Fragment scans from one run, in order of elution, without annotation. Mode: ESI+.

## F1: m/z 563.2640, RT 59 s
59.0634;100.0
335.1265;7.5
503.1429;36.9
503.2126;36.9
503.2903;27.7
503.3115;64.5
505.3123;27.7
522.1694;37.6

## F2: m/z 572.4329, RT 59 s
88.1139;1.6
89.0620;2.9
116.1379;1.3
133.0858;3.5
177.1111;3.6
230.2510;2.0
273.2383;1.5
371.2294;1.1
409.1830;2.1
415.2558;13.6
490.2830;1.8
501.4037;3.0
511.3920;2.5
519.4111;1.5
537.4211;1.7
555.4056;15.6
555.4366;1.1
572.4335;100.0

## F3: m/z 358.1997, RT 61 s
91.0562;8.8
121.0296;1.1
149.0240;17.6
152.0616;1.9
165.1274;1.1
166.0773;0.8
173.1353;1.1
205.0850;9.8
228.0938;1.1
229.0440;1.2
229.1167;1.0
239.0644;1.5
247.0535;1.2
256.9716;2.2
313.1451;31.1
341.0938;38.7
341.1849;1.2
358.2029;100.0

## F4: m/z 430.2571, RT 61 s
88.1130;30.6
88.1224;6.4
102.1305;5.9
118.0843;9.6
118.1170;7.5
119.0887;20.5
120.0867;5.4
133.0651;64.5
251.1233;33.2
251.1364;15.1
279.1255;17.8
385.1938;10.6
385.2069;8.7
395.1827;9.7
413.1862;11.9
413.2078;18.9
413.2895;4.0
430.2568;100.0

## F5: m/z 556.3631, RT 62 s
100.1126;6.0
119.0875;7.7
133.0862;3.4
161.1340;4.5
263.1259;4.9
289.1575;8.3
290.1578;5.1
371.2272;7.1
426.1187;3.4
427.1145;4.1
457.2686;10.6
483.1828;14.7
497.2171;3.7
503.4086;5.2
521.4100;4.9
521.4255;10.2
538.3416;5.6
556.3611;100.0

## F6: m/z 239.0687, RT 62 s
67.0582;7.6
84.0846;8.5
105.0384;19.0
127.0474;20.9
137.0708;43.5
154.0898;69.2
163.0753;59.3
180.9824;100.0
197.1308;39.1

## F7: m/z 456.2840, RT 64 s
59.0630;9.3
88.1129;11.9
98.0987;1.5
119.0842;1.9
135.1142;1.0
156.1387;16.3
235.2109;1.7
263.1254;4.7
344.9367;1.5
396.1523;1.6
396.1621;0.9
396.2632;0.9
397.2027;6.1
403.3159;2.7
421.3415;1.9
439.2417;2.6
439.3399;2.8
456.2860;100.0

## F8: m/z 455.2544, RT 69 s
59.0636;53.9
119.0865;4.6
240.1459;1.3
395.1057;1.2
395.1508;2.4
395.3456;3.0
401.3374;3.2
419.3454;2.1
455.2538;100.0

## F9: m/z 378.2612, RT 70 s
83.0871;16.8
88.1109;8.6
88.1167;8.6
100.1127;100.0
121.0643;5.1
143.1023;5.5
185.0772;12.5
256.9666;73.2
257.9665;25.9
257.9835;11.1
259.1570;22.2
262.2516;11.2
279.0936;40.4
361.2291;32.8
378.2595;89.8

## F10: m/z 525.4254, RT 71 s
59.0636;45.5
111.0837;7.4
111.0932;14.9
129.0610;16.0
134.0730;16.4
185.0786;19.2
280.2008;5.9
374.1503;6.8
428.3556;29.2
447.3377;29.9
465.2885;53.3
466.2752;98.0
490.3619;7.8
508.2846;8.0
508.3730;31.8
525.4248;100.0

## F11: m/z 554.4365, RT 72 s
359.2454;8.0
385.2999;11.0
391.3583;8.3
403.3499;12.5
405.3008;9.9
413.2654;71.1
481.1776;18.3
483.2533;9.8
483.3905;11.6
494.2702;9.4
496.3244;25.6
501.3920;43.1
507.2408;8.7
507.2628;13.2
519.4050;100.0
537.4148;83.1
542.3124;78.8
554.4321;59.3

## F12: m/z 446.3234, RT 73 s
59.0612;5.6
119.0856;1.5
133.0616;10.0
387.2563;62.5
411.2115;10.8
429.2334;13.8
446.3266;100.0

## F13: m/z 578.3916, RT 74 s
104.1084;2.2
184.0734;15.8
451.1671;2.6
502.3268;6.6
520.3400;100.0
578.3924;13.0

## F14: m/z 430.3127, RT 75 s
55.0206;0.7
58.0689;0.7
88.1129;1.5
100.1153;2.0
102.1282;0.9
113.0564;0.9
119.0888;0.8
133.0648;1.8
142.1606;19.4
157.1056;0.9
185.0969;1.3
202.1801;11.1
251.1261;1.4
283.0674;0.9
413.2046;2.0
413.2389;1.1
413.3208;0.7
430.3133;100.0

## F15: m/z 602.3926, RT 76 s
104.1086;2.2
184.0734;10.2
526.3299;6.5
544.3397;100.0
602.3929;11.6

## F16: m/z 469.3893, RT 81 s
149.0953;3.2
189.1608;2.7
263.2392;3.2
283.1741;3.8
291.2334;9.1
313.2547;2.9
349.1665;7.7
349.3478;2.8
367.3608;5.8
379.3216;3.2
387.3593;3.0
397.3536;6.7
405.3663;3.6
415.3552;55.2
433.3673;49.4
451.3685;4.5
451.3887;2.6
469.3900;100.0

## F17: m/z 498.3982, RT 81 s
86.0978;3.0
124.9996;4.7
133.0854;3.4
184.0734;100.0
185.0760;47.9
186.0775;37.2
327.2014;11.9
480.3349;9.7
481.3727;9.7

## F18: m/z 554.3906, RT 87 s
184.0733;31.5
478.3285;6.6
496.3394;100.0
554.3920;13.2

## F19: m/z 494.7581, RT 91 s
184.0752;100.0

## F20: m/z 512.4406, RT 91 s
89.0605;12.7
133.0855;22.1
177.1111;11.6
221.1393;3.7
239.1481;2.8
283.1757;4.3
327.2018;100.0
477.3938;2.1
495.3905;25.9

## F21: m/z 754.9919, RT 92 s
104.1076;3.4
184.0729;7.1
459.2465;22.2
478.3262;6.8
496.3398;72.7
518.3214;100.0
519.3271;6.4
754.9907;17.7

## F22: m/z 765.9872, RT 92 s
104.1063;2.1
459.2480;27.3
518.3201;100.0
519.3239;6.5
765.9860;16.6

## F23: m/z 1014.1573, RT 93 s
104.1091;2.2
459.2469;30.1
460.2527;5.0
518.3214;100.0
519.3242;36.6
1014.1522;57.8

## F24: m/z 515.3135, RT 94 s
86.0979;1.0
104.1081;8.9
162.9481;3.9
184.0765;1.7
222.0206;1.1
240.0971;1.6
313.2700;3.7
316.9495;1.5
419.1841;2.9
419.2454;1.5
431.1824;5.1
475.2152;2.4
478.2638;3.3
478.3284;15.4
479.3327;1.3
485.7761;5.0
496.3315;1.4
515.3147;100.0

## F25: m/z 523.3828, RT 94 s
86.0985;2.7
104.1088;2.2
125.0007;4.8
184.0740;100.0
185.0771;25.5
478.3290;3.9
479.3314;2.7
494.2390;2.2
505.3469;10.3

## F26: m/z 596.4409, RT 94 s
104.1086;4.5
184.0740;21.6
419.2661;2.1
421.1852;3.0
433.1809;3.4
478.2562;7.3
478.3313;9.4
479.3161;2.1
480.2648;3.7
496.3377;100.0
497.3461;10.4
534.2866;18.4
536.2885;6.2
566.2970;2.1
596.4446;18.2

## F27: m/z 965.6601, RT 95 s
104.1079;2.6
184.0723;2.6
459.2558;6.8
460.2594;6.8
496.3402;24.2
497.3354;15.8
497.3573;6.1
518.3221;100.0
519.3244;68.8
519.3716;2.2
545.3446;2.8
965.6664;21.8

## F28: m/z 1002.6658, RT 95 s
459.2527;2.3
478.3273;1.6
496.3412;18.2
510.3577;1.7
518.3226;11.3
599.4363;1.5
991.6715;66.3
992.6700;6.4
1002.6547;100.0

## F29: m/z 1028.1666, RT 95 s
184.0769;4.8
459.2568;4.8
496.3369;28.2
518.3259;13.5
519.3188;3.7
546.3520;3.5
911.5576;3.6
991.6262;3.2
991.6664;7.3
991.6948;3.6
992.6671;7.5
992.6990;6.5
1013.6360;17.6
1013.6814;3.8
1014.6214;4.7
1014.6657;19.2
1015.6636;6.6
1028.1638;100.0

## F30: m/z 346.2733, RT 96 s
98.9851;26.0
121.1029;1.4
131.0888;2.2
159.1199;2.1
161.1349;2.5
174.9922;12.6
176.9947;4.4
199.1523;1.4
215.1761;2.5
251.0006;11.7
252.9977;12.0
286.0594;1.6
287.1562;2.0
297.1774;1.7
329.0092;44.6
329.0833;4.1
329.2459;5.7
346.2771;100.0

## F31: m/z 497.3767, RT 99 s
86.0978;5.0
104.1079;23.2
105.1110;7.6
124.9998;8.4
166.0628;2.8
184.0733;100.0
185.0764;35.3
258.1096;2.6
313.2745;2.2
314.2778;7.3
420.2590;3.1
479.3329;58.4
495.7631;3.3

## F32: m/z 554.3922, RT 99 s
104.1077;2.8
184.0733;13.7
478.3298;7.9
496.3399;100.0
554.3935;11.5

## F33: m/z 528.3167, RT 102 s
104.1077;8.8
161.0211;3.1
289.2628;1.8
295.2437;1.7
313.2522;1.7
339.2883;8.6
356.3056;1.5
387.2829;8.8
425.2672;9.5
431.1927;2.1
457.1977;1.4
469.2877;69.8
478.3337;5.6
498.7856;3.6
504.3439;3.9
510.2975;7.2
511.3198;2.4
528.3207;100.0

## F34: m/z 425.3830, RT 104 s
89.0604;19.0
90.0651;4.9
133.0858;31.2
134.0899;13.3
135.0793;2.6
149.0211;2.4
151.0956;3.8
177.1126;5.3
178.1132;3.8
195.1229;3.8
196.1226;2.1
239.1483;100.0
240.1523;84.3
407.3437;5.7
408.3418;86.6

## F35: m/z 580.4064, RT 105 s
104.1077;2.1
184.0741;12.2
504.3477;7.0
522.3568;100.0
580.4092;13.1

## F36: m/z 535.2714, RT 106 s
59.0635;12.2
105.0737;6.8
119.0870;14.5
120.0886;4.5
255.1556;4.0
263.1329;6.6
307.1066;3.3
327.2855;4.6
363.1714;3.6
414.9557;5.1
457.2139;16.2
476.2255;5.5
482.3637;4.2
518.2255;10.0
518.2524;12.0
518.2744;14.6
518.3975;4.3
535.2704;100.0

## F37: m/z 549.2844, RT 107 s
59.0628;14.4
104.1115;0.8
119.0869;1.8
120.0849;0.8
124.9973;0.9
184.0727;10.7
185.0804;2.9
336.1829;3.7
437.2018;3.2
491.2356;1.3
504.3327;3.2
505.3468;1.3
505.3611;0.9
520.2517;2.2
531.3525;1.3
532.2817;2.6
540.3240;0.9
549.2834;100.0

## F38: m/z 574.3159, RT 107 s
119.0850;28.3
133.0618;6.0
184.0724;11.7
185.0784;5.2
186.0769;3.9
271.1492;4.5
289.1385;6.6
403.1962;4.6
421.2082;18.6
423.2161;12.6
458.1535;8.7
492.3398;4.0
539.2914;13.2
544.3315;5.3
556.3702;15.5
556.4246;8.6
557.2919;100.0
574.3220;34.2

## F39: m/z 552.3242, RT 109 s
88.1139;38.0
119.0842;2.1
184.0742;2.7
235.1502;5.4
237.1599;4.8
331.1282;2.1
331.1423;4.3
427.3368;5.3
472.3846;5.1
481.3677;3.5
481.4009;3.5
492.1581;15.9
499.3910;7.0
509.2614;4.4
517.3729;2.7
535.2639;1.8
535.4119;8.6
552.3294;100.0

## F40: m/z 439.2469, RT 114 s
107.0863;2.4
133.0646;2.7
135.0811;6.0
159.1190;2.4
161.1314;2.0
207.0989;3.2
263.1260;2.5
267.2854;2.3
319.1946;100.0
320.1959;3.0
379.2152;13.5
379.2484;2.6
439.2492;47.3

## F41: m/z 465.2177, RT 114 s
113.0014;8.9
117.0120;6.8
119.0847;7.8
147.0191;15.8
165.0332;6.2
175.0158;7.0
195.0437;29.9
197.0688;13.2
213.0523;64.0
220.1265;37.5
223.1508;15.8
235.1485;100.0
237.1648;28.6
259.0149;88.5
281.1078;12.4
313.1407;11.7
331.1461;36.5
409.1302;15.7

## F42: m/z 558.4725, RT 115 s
189.1649;7.4
207.1743;10.7
225.1820;13.0
243.1963;6.4
245.2271;12.0
261.2082;14.5
263.2381;16.9
281.2467;100.0
299.2573;20.9
317.2705;47.0
417.2999;14.0
469.4042;5.5
487.4093;10.0
499.2825;8.2
505.4267;35.4
523.4357;61.7
540.3285;9.0
541.4471;44.9

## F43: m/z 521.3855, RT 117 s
147.0200;3.3
184.0717;3.9
195.0408;5.6
213.0519;18.6
259.0134;30.5
313.1186;6.4
314.1249;6.2
401.1956;5.0
409.1203;4.2
447.1828;4.9
448.1965;15.8
465.1792;100.0
467.3875;5.1
473.2664;2.8
485.3983;2.5
503.4110;14.9
504.2600;47.8
510.3575;11.1

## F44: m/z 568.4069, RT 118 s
104.1076;2.3
184.0733;12.0
492.3440;7.0
510.3557;100.0
568.4083;13.7

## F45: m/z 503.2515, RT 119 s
83.0500;5.3
129.0682;2.9
133.0664;2.3
156.0933;2.3
171.1163;3.3
175.0144;4.1
227.0444;7.9
257.0573;8.7
283.1006;4.0
283.1169;1.2
313.1226;35.8
369.1731;1.4
391.1176;2.2
391.1407;2.2
435.1693;5.4
447.1960;50.4
486.3053;2.4
503.2563;100.0

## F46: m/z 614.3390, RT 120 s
89.0621;15.4
133.0858;22.2
177.1124;17.2
221.1346;7.5
281.2407;4.4
327.1986;5.8
371.2119;4.5
415.2543;100.0
451.2142;19.7
473.2656;30.5
532.3351;82.4
554.2602;14.2
554.3158;8.0
555.1611;8.6
561.4722;5.1
579.4942;12.7
597.4565;47.1
614.3406;89.8

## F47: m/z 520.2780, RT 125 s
83.0499;2.7
133.0662;3.4
171.1164;4.0
175.0139;2.3
184.0750;9.1
227.0478;3.3
257.0570;4.1
283.1047;2.4
313.1204;24.1
433.1642;2.6
447.1938;45.1
503.2572;100.0
503.3307;2.6
520.2823;18.4

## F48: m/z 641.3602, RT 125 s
111.0915;100.0
153.1415;19.5
531.2745;13.6
531.2968;6.1
581.2285;9.5

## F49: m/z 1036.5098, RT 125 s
119.0865;3.7
307.1153;2.5
397.2017;5.6
411.1795;3.3
531.2747;100.0
548.2997;48.0
1036.5125;29.5

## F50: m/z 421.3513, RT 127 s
88.1089;6.6
89.0561;6.6
133.0877;58.4
143.1505;8.4
164.9697;12.0
177.1105;14.0
239.1486;100.0
256.9944;18.7
313.0090;12.4
320.1623;8.3
321.1505;8.4
338.1727;17.2
341.2671;12.9
361.1909;13.3
361.2175;63.0
361.2340;28.8
404.3019;14.1
421.3466;70.1

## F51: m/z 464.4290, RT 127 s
88.1140;91.9
137.1304;4.2
171.1389;80.0
173.0277;4.4
205.1658;6.2
223.1690;7.9
292.3000;100.0
305.2037;6.3
310.3111;57.9
390.2694;14.7
390.2913;7.1
393.3117;5.7
411.3253;10.2
429.3400;29.8
446.3013;58.9
447.3414;32.3
462.8268;5.2
464.4294;84.6

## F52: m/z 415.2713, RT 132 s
119.0863;3.3
295.1952;100.0
355.2173;15.1
355.2512;3.2

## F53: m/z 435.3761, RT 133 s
59.0632;31.0
59.0716;6.7
84.0855;7.3
95.0843;8.5
103.0823;4.4
117.0144;4.7
165.0267;5.6
183.0455;10.8
229.0044;32.2
352.1775;8.2
352.1925;8.2
352.2097;5.4
377.1992;65.5
389.3522;31.5
399.3339;20.3
417.3239;8.9
417.3394;22.2
435.3795;100.0

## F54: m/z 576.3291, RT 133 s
88.1124;1.6
119.0863;20.8
133.0659;5.3
235.1487;1.3
263.1295;7.5
307.1217;3.1
397.2014;7.5
411.1817;4.7
531.2766;51.4
576.3306;100.0

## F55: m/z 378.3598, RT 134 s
84.0809;2.7
100.1144;3.6
151.0880;5.4
151.0974;8.3
151.1092;5.4
168.1139;2.8
256.9659;4.7
262.2532;2.4
278.1696;4.9
279.0861;6.7
279.1073;4.9
295.1749;5.6
295.2029;10.0
296.1985;7.5
320.1977;2.6
333.2889;7.3
343.2307;4.1
378.3590;100.0

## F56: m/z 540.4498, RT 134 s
89.0587;4.9
119.0915;1.0
133.0858;9.8
177.1116;3.8
179.1353;0.8
195.1338;1.4
205.1620;1.3
221.1398;3.0
239.1457;1.3
283.1709;3.1
327.2035;35.9
469.3983;4.1
481.3132;1.2
487.4107;2.4
505.4261;11.0
522.4271;1.9
523.4310;11.3
540.4477;100.0

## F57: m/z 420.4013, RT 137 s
57.0757;2.3
84.0793;6.3
84.0895;4.2
88.1131;75.1
115.0964;4.9
149.0246;9.3
150.0213;5.6
171.1372;100.0
254.1547;4.9
312.9928;8.1
313.0086;14.9
325.0351;24.8
336.1876;5.6
355.0692;8.6
385.2344;3.0
385.3031;27.0
403.3039;27.6

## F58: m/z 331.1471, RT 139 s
91.0564;8.9
92.0567;5.2
98.9837;7.4
131.0812;5.1
149.0254;9.8
174.9937;5.4
203.0796;3.6
205.0986;24.9
219.1185;3.8
220.1259;98.4
225.0763;5.7
234.1422;10.2
235.1478;75.4
236.1196;17.5
237.1219;3.9
251.1412;16.6
313.1363;5.6
331.1492;100.0

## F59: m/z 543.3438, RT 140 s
104.1067;10.0
162.9464;2.3
240.0993;1.6
296.0607;1.1
316.9492;1.0
323.2288;2.5
341.3058;4.9
447.2155;1.3
447.2801;2.6
459.2170;3.5
503.2416;2.5
506.2924;2.8
506.3605;17.4
513.8068;7.1
514.3145;0.9
524.3886;1.0
541.6170;1.4
543.3460;100.0

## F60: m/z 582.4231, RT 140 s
104.1077;2.3
184.0734;11.4
506.3625;8.1
524.3716;100.0
582.4247;11.7

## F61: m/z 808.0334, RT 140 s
104.1090;2.4
487.2797;26.3
546.3535;100.0
808.0334;23.0

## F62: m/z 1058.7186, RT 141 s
184.0722;1.0
487.2782;2.4
506.3593;1.2
524.3752;13.0
525.3745;1.2
538.3885;1.2
546.3567;10.3
1047.7355;49.9
1048.7244;2.1
1058.7196;100.0

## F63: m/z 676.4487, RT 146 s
184.0729;19.8
557.1647;2.9
616.1744;100.0
640.4625;3.0
676.4530;91.3

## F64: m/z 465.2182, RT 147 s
119.0854;5.0
131.0838;3.3
145.0991;3.5
197.0755;6.7
205.1037;4.6
209.1330;4.3
220.1245;37.3
223.1481;16.4
225.0687;6.8
235.1492;100.0
237.1630;21.1
281.1096;14.6
299.1213;3.7
313.1356;4.1
331.1466;73.9
361.1966;7.8
405.2133;3.3
465.2187;26.0

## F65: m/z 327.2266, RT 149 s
88.1189;1.1
98.9856;12.7
152.0656;5.1
153.0693;1.1
155.0784;2.5
168.0558;1.1
174.9935;9.1
215.0269;4.9
228.0947;1.7
229.1037;2.6
233.0248;1.3
233.0428;2.4
251.0028;12.0
251.0491;5.3
285.1815;1.9
309.2090;2.5
310.1806;3.0
327.2297;100.0

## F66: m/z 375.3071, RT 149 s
71.0521;3.2
71.0849;4.8
109.0976;3.0
119.0695;6.3
239.2363;4.4
256.9679;6.1
315.2265;17.9
357.3023;100.0
357.3314;3.6
375.3123;48.3

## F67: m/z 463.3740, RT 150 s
159.1156;1.8
165.0993;4.9
277.1505;2.4
297.0823;3.3
342.0134;2.7
380.1995;4.7
403.2111;78.7
427.3524;19.8
427.3720;7.2
428.3113;9.0
428.3255;4.5
445.3001;4.1
445.3817;13.2
446.1255;4.1
446.3357;3.0
463.3770;100.0

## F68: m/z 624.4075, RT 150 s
59.0645;13.0
88.1149;2.6
119.0905;2.3
184.0737;3.6
259.0150;4.5
267.1619;1.1
361.1066;5.3
504.3160;4.7
524.3674;6.4
526.2873;4.8
562.3335;6.6
589.4728;11.8
607.2446;5.1
607.2899;1.7
607.3420;1.7
624.4145;100.0

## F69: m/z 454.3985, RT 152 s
89.0619;9.3
90.0652;2.8
133.0845;8.1
134.0894;2.2
177.1153;4.0
179.1233;3.2
239.1469;23.5
240.1510;25.7
241.1538;21.5
336.1819;6.0
391.3587;12.0
401.3473;6.5
413.2670;3.6
419.3504;9.9
419.3659;2.1
437.3696;35.9
437.3903;3.1
454.3954;100.0

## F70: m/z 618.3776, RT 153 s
88.0807;1.1
88.1131;35.0
119.0876;1.1
336.1807;0.8
337.2328;1.6
338.2398;2.1
339.2395;0.8
339.2516;1.1
340.2542;1.7
411.1848;1.7
531.2711;6.4
601.3229;0.9
618.3765;100.0

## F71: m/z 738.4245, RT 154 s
60.0834;0.6
100.1123;1.1
101.1088;2.3
102.0909;0.8
102.1287;27.9
581.2452;4.0
637.3024;10.3
738.4207;100.0

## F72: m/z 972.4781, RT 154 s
525.1776;2.3
581.2413;17.2
637.3029;100.0
638.3094;8.8
654.3314;30.9
655.3326;2.7
972.4785;20.1

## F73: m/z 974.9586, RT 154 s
525.1803;2.0
581.2398;17.0
637.3032;100.0
638.3055;15.3
639.3082;5.5
640.3123;3.2
654.3260;19.0
655.3325;2.4
659.2856;67.3
660.2897;5.5
966.4417;3.0
974.9561;55.0

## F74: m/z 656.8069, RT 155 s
337.0272;2.8
525.1807;8.4
526.1839;2.9
527.1829;6.9
581.2415;35.4
582.2455;6.7
583.2482;30.2
584.2572;4.7
637.3031;100.0
638.3058;6.6
639.3102;81.6
640.3103;19.3
648.2976;2.9
654.3287;12.7
656.8078;21.8

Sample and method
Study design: Plasma untargeted metabolomics and lipidomics of scleroderma patients at low or high risk of pulmonary arterial hypertension (PAH) compared with healthy controls. High-risk patients underwent catheterization and were classed as normal, borderline or PAH. Blood was drawn at rest and at peak exercise.
Method: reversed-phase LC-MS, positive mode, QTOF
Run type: pooled QC
Data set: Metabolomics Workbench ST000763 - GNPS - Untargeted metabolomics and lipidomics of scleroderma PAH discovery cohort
